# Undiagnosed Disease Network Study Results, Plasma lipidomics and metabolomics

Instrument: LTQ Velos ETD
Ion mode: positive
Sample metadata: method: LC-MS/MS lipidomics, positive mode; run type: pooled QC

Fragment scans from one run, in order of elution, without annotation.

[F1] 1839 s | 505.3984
252.932 -> I=134
281.069 -> I=104
283.051 -> I=106
365.067 -> I=122
385.049 -> I=140
386.729 -> I=123
388.950 -> I=120
393.238 -> I=101
417.310 -> I=160
419.977 -> I=139
423.012 -> I=180
424.047 -> I=121
445.165 -> I=268
446.170 -> I=133
447.116 -> I=715
448.199 -> I=131
461.281 -> I=232
463.180 -> I=137
486.445 -> I=98
487.383 -> I=1000
488.272 -> I=341
497.075 -> I=256

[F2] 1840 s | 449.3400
106.936 -> I=149
143.029 -> I=151
149.023 -> I=458
150.026 -> I=298
178.084 -> I=149
180.047 -> I=138
185.843 -> I=154
231.981 -> I=339
232.983 -> I=432
250.993 -> I=333
279.805 -> I=164
288.043 -> I=267
289.046 -> I=1000
290.051 -> I=181
292.102 -> I=143
293.003 -> I=363
307.057 -> I=503
318.981 -> I=180
343.343 -> I=182
356.667 -> I=153
418.194 -> I=168

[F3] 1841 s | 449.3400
100.135 -> I=152
142.107 -> I=520
143.133 -> I=93
263.030 -> I=87
289.117 -> I=464
290.141 -> I=797
291.217 -> I=1000
292.972 -> I=147
308.245 -> I=361
309.202 -> I=211
333.000 -> I=86
349.166 -> I=104
366.987 -> I=97
369.238 -> I=98
389.125 -> I=441
390.035 -> I=147
391.097 -> I=411
392.056 -> I=120
393.088 -> I=279
431.333 -> I=551
432.141 -> I=247
433.209 -> I=118

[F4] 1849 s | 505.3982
268.982 -> I=100
373.315 -> I=93
384.289 -> I=100
386.343 -> I=102
387.259 -> I=100
388.319 -> I=100
389.046 -> I=195
399.297 -> I=101
417.479 -> I=106
423.237 -> I=233
431.303 -> I=119
445.144 -> I=490
446.292 -> I=180
447.051 -> I=583
447.758 -> I=197
460.983 -> I=277
469.301 -> I=178
486.728 -> I=284
487.432 -> I=1000
488.366 -> I=479
496.909 -> I=334
497.515 -> I=245

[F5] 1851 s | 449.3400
149.023 -> I=449
150.027 -> I=423
159.149 -> I=189
232.984 -> I=576
249.991 -> I=261
250.994 -> I=485
288.044 -> I=397
289.046 -> I=1000
306.057 -> I=268
307.057 -> I=606
337.233 -> I=237
357.302 -> I=165

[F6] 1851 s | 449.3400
141.133 -> I=1000
143.175 -> I=154
289.228 -> I=436
290.199 -> I=913
291.195 -> I=969
293.062 -> I=228
301.208 -> I=163
308.290 -> I=332
309.236 -> I=310
320.084 -> I=126
333.164 -> I=172
361.360 -> I=166
367.143 -> I=409
389.321 -> I=389
390.038 -> I=136
391.174 -> I=369
392.094 -> I=167
393.133 -> I=357
407.114 -> I=101
413.008 -> I=113
431.398 -> I=579
433.288 -> I=111

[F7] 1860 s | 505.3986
253.079 -> I=322
282.100 -> I=141
331.321 -> I=124
387.214 -> I=153
389.098 -> I=183
405.350 -> I=152
420.932 -> I=135
422.946 -> I=332
443.683 -> I=122
445.203 -> I=782
446.299 -> I=140
447.228 -> I=495
448.116 -> I=179
459.301 -> I=142
461.189 -> I=181
463.197 -> I=159
469.243 -> I=296
477.401 -> I=134
486.544 -> I=191
487.457 -> I=1000
488.320 -> I=372
497.176 -> I=293

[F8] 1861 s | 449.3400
117.027 -> I=164
149.022 -> I=445
150.027 -> I=454
185.800 -> I=196
204.033 -> I=162
231.982 -> I=257
232.984 -> I=439
242.736 -> I=145
249.993 -> I=172
250.994 -> I=218
275.183 -> I=178
288.046 -> I=208
289.046 -> I=1000
292.006 -> I=228
293.004 -> I=362
306.058 -> I=234
307.058 -> I=478
318.983 -> I=267
336.081 -> I=157
349.428 -> I=145
349.724 -> I=148
381.385 -> I=157

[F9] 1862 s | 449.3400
85.102 -> I=227
100.136 -> I=198
142.178 -> I=835
285.140 -> I=145
289.112 -> I=1000
290.154 -> I=951
291.091 -> I=979
292.907 -> I=219
307.172 -> I=177
308.236 -> I=383
309.262 -> I=606
319.226 -> I=98
331.075 -> I=142
337.217 -> I=103
367.092 -> I=408
389.200 -> I=395
391.004 -> I=284
391.878 -> I=265
393.067 -> I=384
431.214 -> I=832
432.214 -> I=154
433.107 -> I=128

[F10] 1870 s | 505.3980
239.012 -> I=139
299.108 -> I=140
329.307 -> I=204
343.043 -> I=126
365.073 -> I=132
375.216 -> I=144
389.015 -> I=339
393.143 -> I=126
421.087 -> I=123
422.963 -> I=264
424.050 -> I=170
431.255 -> I=156
444.470 -> I=159
445.315 -> I=583
447.166 -> I=705
448.049 -> I=213
461.344 -> I=188
469.250 -> I=220
486.782 -> I=191
487.402 -> I=1000
488.147 -> I=644
496.978 -> I=665

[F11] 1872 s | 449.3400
133.953 -> I=245
149.022 -> I=688
150.026 -> I=474
151.029 -> I=261
231.982 -> I=378
232.982 -> I=577
236.182 -> I=283
249.994 -> I=389
288.042 -> I=312
289.047 -> I=1000
292.001 -> I=237
293.003 -> I=389
294.196 -> I=274
296.215 -> I=238
304.113 -> I=269
307.058 -> I=801
318.986 -> I=291
331.829 -> I=259
349.719 -> I=244
370.969 -> I=245
397.292 -> I=293
447.202 -> I=273

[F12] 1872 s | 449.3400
100.078 -> I=165
141.019 -> I=308
142.103 -> I=603
143.136 -> I=121
283.099 -> I=95
289.065 -> I=410
290.147 -> I=1000
291.163 -> I=745
293.116 -> I=154
293.937 -> I=111
308.267 -> I=112
309.224 -> I=181
367.067 -> I=186
389.107 -> I=395
391.113 -> I=201
391.877 -> I=128
393.057 -> I=449
394.171 -> I=125
413.318 -> I=94
431.380 -> I=455
432.390 -> I=176
440.038 -> I=95

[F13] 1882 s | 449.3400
90.002 -> I=201
94.024 -> I=229
149.023 -> I=709
231.938 -> I=284
231.983 -> I=270
232.982 -> I=639
240.042 -> I=225
248.980 -> I=240
250.992 -> I=355
288.044 -> I=384
289.046 -> I=1000
293.005 -> I=388
302.358 -> I=204
306.053 -> I=250
307.058 -> I=791
318.987 -> I=365
323.715 -> I=210
391.374 -> I=207
402.320 -> I=268

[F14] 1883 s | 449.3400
100.136 -> I=129
141.165 -> I=708
142.165 -> I=1000
150.140 -> I=119
285.040 -> I=128
289.313 -> I=431
290.131 -> I=812
291.122 -> I=792
292.058 -> I=200
307.156 -> I=133
308.175 -> I=200
309.237 -> I=289
363.998 -> I=137
367.088 -> I=146
377.339 -> I=119
389.243 -> I=265
390.786 -> I=143
393.136 -> I=422
431.230 -> I=646
432.291 -> I=119
433.187 -> I=134
440.713 -> I=173

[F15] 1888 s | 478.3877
167.965 -> I=78
361.205 -> I=48
392.379 -> I=73
393.024 -> I=75
396.059 -> I=115
397.003 -> I=177
406.142 -> I=65
410.020 -> I=55
411.091 -> I=163
417.744 -> I=160
418.474 -> I=187
419.282 -> I=200
420.085 -> I=149
421.059 -> I=165
433.478 -> I=62
442.003 -> I=92
443.174 -> I=66
446.337 -> I=117
447.319 -> I=70
460.233 -> I=1000
461.368 -> I=532
478.391 -> I=566

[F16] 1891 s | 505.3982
253.049 -> I=89
283.083 -> I=44
349.138 -> I=51
364.892 -> I=45
387.040 -> I=78
389.134 -> I=70
417.346 -> I=47
423.179 -> I=120
431.309 -> I=50
444.704 -> I=85
445.357 -> I=170
446.141 -> I=87
447.179 -> I=300
448.063 -> I=65
463.348 -> I=48
468.548 -> I=51
469.654 -> I=53
486.318 -> I=61
487.421 -> I=409
488.409 -> I=92
496.942 -> I=125
505.393 -> I=1000

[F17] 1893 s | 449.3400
128.986 -> I=131
149.024 -> I=423
150.026 -> I=343
231.982 -> I=309
232.985 -> I=342
250.997 -> I=223
288.043 -> I=348
289.046 -> I=1000
293.005 -> I=251
307.055 -> I=410
318.987 -> I=207
354.810 -> I=148

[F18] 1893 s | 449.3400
141.080 -> I=956
142.145 -> I=1000
143.180 -> I=161
285.065 -> I=188
288.234 -> I=127
289.334 -> I=398
290.292 -> I=729
291.187 -> I=808
292.034 -> I=179
293.042 -> I=273
301.282 -> I=115
308.244 -> I=317
309.242 -> I=274
334.012 -> I=119
366.891 -> I=172
389.262 -> I=213
390.032 -> I=150
391.017 -> I=304
393.177 -> I=512
431.358 -> I=524
432.146 -> I=105
433.057 -> I=104

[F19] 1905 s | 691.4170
133.086 -> I=57
301.142 -> I=108
413.265 -> I=178
673.498 -> I=1000

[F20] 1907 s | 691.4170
301.148 -> I=232
413.251 -> I=1000
631.456 -> I=52
673.575 -> I=208
674.517 -> I=59

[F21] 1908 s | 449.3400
99.897 -> I=216
140.141 -> I=161
149.023 -> I=648
150.025 -> I=535
181.977 -> I=214
203.102 -> I=201
231.983 -> I=386
232.985 -> I=315
250.140 -> I=184
288.043 -> I=329
289.046 -> I=1000
293.008 -> I=301
307.057 -> I=461
318.984 -> I=341
330.172 -> I=181
355.297 -> I=179

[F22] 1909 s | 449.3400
100.106 -> I=228
142.147 -> I=740
143.182 -> I=103
284.911 -> I=181
288.940 -> I=366
290.087 -> I=603
291.123 -> I=1000
293.129 -> I=95
308.193 -> I=264
309.015 -> I=283
364.026 -> I=128
366.997 -> I=237
388.986 -> I=163
389.889 -> I=142
391.041 -> I=283
392.206 -> I=140
393.080 -> I=311
394.293 -> I=111
408.161 -> I=127
431.288 -> I=852
432.340 -> I=231
433.207 -> I=152

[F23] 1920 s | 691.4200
133.086 -> I=54
301.139 -> I=123
413.266 -> I=274
673.499 -> I=1000

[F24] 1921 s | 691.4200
301.108 -> I=273
413.197 -> I=1000
673.503 -> I=210
674.415 -> I=58

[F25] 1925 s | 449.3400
99.048 -> I=168
99.051 -> I=192
140.924 -> I=190
149.023 -> I=733
178.159 -> I=231
206.025 -> I=222
232.984 -> I=563
233.814 -> I=208
242.090 -> I=254
250.993 -> I=242
255.086 -> I=230
268.972 -> I=191
289.046 -> I=1000
293.005 -> I=359
293.159 -> I=222
307.056 -> I=817

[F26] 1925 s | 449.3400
99.136 -> I=78
142.136 -> I=224
284.943 -> I=42
289.120 -> I=165
290.202 -> I=338
291.157 -> I=234
291.956 -> I=34
293.032 -> I=75
307.074 -> I=44
308.258 -> I=141
309.188 -> I=162
318.892 -> I=37
367.007 -> I=55
373.224 -> I=35
389.161 -> I=166
391.024 -> I=134
392.984 -> I=174
405.340 -> I=39
431.368 -> I=180
432.447 -> I=36
433.121 -> I=42
449.337 -> I=1000

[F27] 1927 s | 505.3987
266.222 -> I=53
269.072 -> I=84
329.301 -> I=79
363.250 -> I=72
387.123 -> I=116
388.993 -> I=109
393.165 -> I=122
416.989 -> I=96
421.068 -> I=91
422.963 -> I=140
423.986 -> I=81
429.095 -> I=40
445.329 -> I=230
446.366 -> I=92
447.216 -> I=281
448.049 -> I=67
469.163 -> I=84
486.367 -> I=55
487.382 -> I=431
488.378 -> I=203
496.990 -> I=213
505.395 -> I=1000

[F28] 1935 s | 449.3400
99.967 -> I=188
132.907 -> I=160
149.023 -> I=506
150.027 -> I=408
154.948 -> I=177
231.982 -> I=287
232.984 -> I=344
244.193 -> I=203
250.993 -> I=288
260.263 -> I=188
288.046 -> I=303
289.046 -> I=1000
289.157 -> I=186
306.054 -> I=219
307.058 -> I=489
318.987 -> I=348
337.232 -> I=253
353.988 -> I=200

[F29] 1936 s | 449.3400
99.091 -> I=279
141.144 -> I=797
142.093 -> I=646
289.309 -> I=520
290.163 -> I=1000
291.112 -> I=825
291.999 -> I=155
293.021 -> I=203
308.170 -> I=265
309.154 -> I=454
337.406 -> I=152
361.070 -> I=160
364.044 -> I=147
367.111 -> I=300
369.117 -> I=144
389.097 -> I=280
390.213 -> I=256
391.064 -> I=447
392.181 -> I=157
393.009 -> I=278
431.427 -> I=711
432.786 -> I=490

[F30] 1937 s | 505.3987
253.084 -> I=158
265.239 -> I=87
329.313 -> I=108
365.038 -> I=156
387.055 -> I=120
391.271 -> I=120
420.015 -> I=163
420.948 -> I=194
422.948 -> I=565
423.838 -> I=122
437.118 -> I=89
445.139 -> I=584
446.066 -> I=201
447.208 -> I=340
448.162 -> I=135
461.042 -> I=120
462.515 -> I=109
469.252 -> I=124
487.377 -> I=1000
488.304 -> I=424
489.141 -> I=86
496.810 -> I=216
